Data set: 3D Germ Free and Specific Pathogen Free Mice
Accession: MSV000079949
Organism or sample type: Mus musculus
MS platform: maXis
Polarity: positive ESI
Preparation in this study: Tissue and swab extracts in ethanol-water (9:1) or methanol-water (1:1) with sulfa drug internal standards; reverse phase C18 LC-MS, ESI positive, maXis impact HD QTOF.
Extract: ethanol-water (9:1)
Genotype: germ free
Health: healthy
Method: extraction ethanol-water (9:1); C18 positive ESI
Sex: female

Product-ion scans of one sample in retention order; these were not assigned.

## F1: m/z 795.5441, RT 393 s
115.0718[94]
117.0915[92]
129.1011[75]
133.0863[130]
149.1443[109]
217.0827[107]
240.1310[107]
344.1270[85]
371.1358[135]
385.0619[90]
412.0758[100]
421.0378[81]
469.3245[77]
478.2811[75]
485.2577[86]
500.2868[100]
526.2885[101]
526.3295[77]
532.8895[85]
538.2212[83]
544.3305[88]
560.2461[107]
567.7853[79]
629.6339[75]
632.2702[75]
654.3578[79]
708.0294[90]
795.5412[999]

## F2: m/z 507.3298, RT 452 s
98.0340[142]
123.1180[94]
136.0494[106]
142.0602[114]
148.0466[84]
155.0696[126]
158.9327[116]
185.0944[106]
198.0988[140]
200.1045[172]
203.1501[166]
205.0784[94]
209.9895[114]
223.0987[86]
235.0814[116]
239.0019[94]
243.1314[88]
284.9441[102]
303.1927[116]
319.1319[108]
336.3223[122]
367.3196[174]
393.1669[92]
409.2722[148]
453.3017[90]
461.1054[82]
505.3397[88]
507.3258[999]

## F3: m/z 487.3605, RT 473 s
125.0987[132]
135.0034[107]
140.0031[111]
155.0176[109]
164.9172[129]
180.8995[96]
218.0474[102]
224.9254[82]
294.2158[109]
315.1988[69]
321.2376[102]
324.3483[92]
333.3057[67]
356.2159[80]
370.1906[71]
371.1244[111]
372.3394[74]
392.3042[91]
395.4445[83]
407.8940[140]
427.2359[85]
431.1111[82]
442.2935[69]
460.5550[65]
464.2396[92]
467.3156[89]
485.3585[85]
487.3603[999]

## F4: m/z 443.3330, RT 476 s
109.1023[124]
124.0891[114]
153.0660[72]
161.1279[118]
165.1266[63]
167.0634[68]
169.1329[68]
172.0642[82]
172.1216[71]
184.9889[71]
209.1233[97]
266.8590[105]
269.0489[89]
269.0945[71]
279.0523[69]
288.9274[68]
297.1725[97]
310.2037[71]
328.1253[89]
335.2136[93]
338.8446[92]
339.1814[116]
351.1689[93]
353.3104[74]
354.4359[69]
401.1810[97]
440.3391[92]
443.3340[999]

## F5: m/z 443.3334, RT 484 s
92.0675[137]
111.0036[153]
138.9630[134]
143.9800[117]
164.8738[89]
168.0643[139]
173.0826[108]
175.0969[129]
184.0681[151]
185.1132[137]
201.0729[101]
217.1559[134]
220.9718[101]
273.1728[125]
276.0189[86]
276.1047[96]
280.0294[117]
281.3149[129]
335.1626[96]
344.2965[149]
351.2359[177]
371.1817[132]
386.1860[108]
387.2453[108]
393.4585[103]
427.2933[89]
441.3011[120]
443.3345[999]

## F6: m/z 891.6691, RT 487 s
83.0927[64]
183.1013[108]
184.0708[193]
208.0038[78]
222.8910[74]
288.0464[74]
340.9301[74]
341.1430[82]
342.8230[69]
375.2658[65]
377.2702[71]
378.2661[64]
380.2171[109]
439.3513[67]
453.2807[71]
455.2720[64]
456.2650[74]
531.1383[62]
537.3939[999]
538.3957[189]
539.3818[123]
552.8790[71]
575.1988[73]
585.1002[66]
594.2523[69]
607.3589[80]
706.4491[73]
828.7940[64]

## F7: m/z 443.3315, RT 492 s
125.0565[104]
135.0034[86]
135.1235[91]
136.0772[75]
142.9491[104]
148.0006[86]
149.1394[67]
164.9325[88]
175.1232[90]
184.8913[86]
190.0793[72]
190.9353[65]
193.1501[84]
215.1132[97]
219.8770[77]
225.0983[105]
248.0971[88]
252.1494[126]
268.8337[40]
288.0091[93]
296.3130[104]
331.2447[88]
343.2167[104]
383.2774[60]
395.3732[74]
398.8234[53]
440.9900[53]
443.3326[999]

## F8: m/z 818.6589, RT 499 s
117.0957[103]
148.0538[95]
158.9151[100]
184.0732[589]
191.1056[110]
213.1091[88]
227.0979[100]
265.1050[86]
302.8604[93]
305.2417[242]
307.1966[86]
309.1612[91]
311.1707[86]
341.3043[88]
347.1832[108]
376.9640[90]
402.3284[93]
475.4940[93]
509.2589[86]
537.3937[999]
538.4002[508]
539.3943[169]
565.3956[93]
571.3527[90]
656.4339[98]
657.5803[88]
798.5326[93]
815.4960[90]

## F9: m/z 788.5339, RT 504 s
143.0847[153]
166.1577[118]
184.0711[999]
184.1006[180]
184.9160[130]
185.0743[145]
191.1470[170]
211.0972[130]
237.1157[192]
272.9629[133]
277.1861[165]
278.0406[150]
279.1920[150]
295.1885[123]
319.2137[128]
377.2654[113]
385.1362[153]
389.2315[113]
455.3399[125]
461.2721[145]
527.4249[162]
537.3893[320]
537.4811[125]
560.1053[130]
607.5991[125]
617.3693[143]
772.5327[121]
772.6376[135]

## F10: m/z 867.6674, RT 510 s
152.9850[61]
164.9352[66]
184.0687[202]
225.8805[61]
300.1614[76]
337.2988[73]
349.2296[63]
350.2683[85]
353.1651[63]
354.3239[70]
357.1471[64]
361.2649[84]
372.1630[61]
471.3293[64]
485.2404[68]
490.3903[67]
496.7585[66]
499.6025[66]
522.3515[73]
533.2340[62]
537.3973[999]
538.3987[418]
539.2642[66]
539.3945[148]
540.3936[111]
588.3937[61]
662.4426[61]
745.5883[67]

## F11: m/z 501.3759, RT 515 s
128.9543[73]
136.0563[70]
143.1084[67]
187.1391[104]
204.9190[78]
212.9902[59]
235.2002[87]
269.1402[53]
275.1115[89]
283.1751[42]
287.1866[48]
299.1633[51]
302.1620[89]
307.2559[89]
311.0341[48]
335.9127[65]
358.2785[55]
363.2813[92]
364.2860[83]
379.1091[55]
385.2647[55]
391.2654[70]
403.0186[90]
409.0951[70]
465.2937[51]
483.3416[44]
499.2469[45]
501.3746[999]

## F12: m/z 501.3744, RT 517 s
121.0238[84]
124.9387[128]
133.1047[100]
164.9340[90]
189.1624[132]
200.0145[100]
206.9902[91]
211.1001[70]
212.9177[116]
231.1330[74]
234.8773[79]
252.8666[60]
256.2570[75]
291.1789[91]
306.9912[84]
327.2331[70]
329.1814[70]
343.2316[91]
349.1716[104]
356.9968[121]
365.2847[77]
420.3082[72]
441.2742[81]
457.2719[81]
461.2251[90]
484.2162[91]
499.3759[61]
501.3713[999]
